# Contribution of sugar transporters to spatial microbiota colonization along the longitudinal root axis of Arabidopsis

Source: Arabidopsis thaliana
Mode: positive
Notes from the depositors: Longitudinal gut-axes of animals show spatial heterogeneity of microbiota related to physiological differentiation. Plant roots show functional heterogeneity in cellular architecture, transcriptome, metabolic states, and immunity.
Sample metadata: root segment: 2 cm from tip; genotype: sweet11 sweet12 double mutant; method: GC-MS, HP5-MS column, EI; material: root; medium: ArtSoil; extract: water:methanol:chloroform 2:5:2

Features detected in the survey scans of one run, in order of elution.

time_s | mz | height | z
1400 | 259.1 | 1.3e3 | -
1400 | 201.0 | 1.2e3 | -
1400 | 122.0 | 1.1e3 | -
1400 | 197.0 | 1.7e3 | -
1400 | 232.0 | 1.6e3 | -
1400 | 88.9 | 1.5e3 | -
1400 | 258.0 | 1.2e3 | -
1401 | 362.1 | 1.3e3 | -
1402 | 318.1 | 1.4e3 | -
1403 | 295.0 | 1.5e3 | -
1404 | 239.1 | 2.1e3 | -
1404 | 285.0 | 1.4e3 | -
1404 | 361.1 | 2.7e3 | -
1404 | 204.1 | 7.1e3 | -
1404 | 319.1 | 1.4e3 | -
1405 | 305.1 | 1.5e3 | -
1411 | 141.0 | 1.6e3 | -
1411 | 157.0 | 2.0e3 | -
1411 | 201.1 | 1.2e3 | -
1411 | 97.0 | 4.8e3 | -
1411 | 93.1 | 3.0e3 | -
1411 | 213.1 | 2.5e3 | -
1411 | 351.3 | 2.4e3 | -
1411 | 173.0 | 2.0e3 | -
1411 | 82.0 | 1.9e3 | -
1411 | 344.1 | 1.8e3 | -
1411 | 211.0 | 1.7e3 | -
1411 | 185.1 | 1.5e3 | -
1411 | 187.0 | 1.4e3 | -
1411 | 372.2 | 1.3e3 | -
1411 | 227.1 | 1.2e3 | -
1411 | 94.0 | 1.1e3 | -
1411 | 129.1 | 9.8e3 | -
1411 | 255.2 | 8.0e3 | 1
1411 | 394.3 | 6.5e3 | 1
1411 | 81.1 | 6.1e3 | -
1411 | 484.4 | 5.0e3 | 1
1411 | 105.0 | 3.9e3 | -
1411 | 107.0 | 3.1e3 | -
1411 | 121.0 | 3.1e3 | -
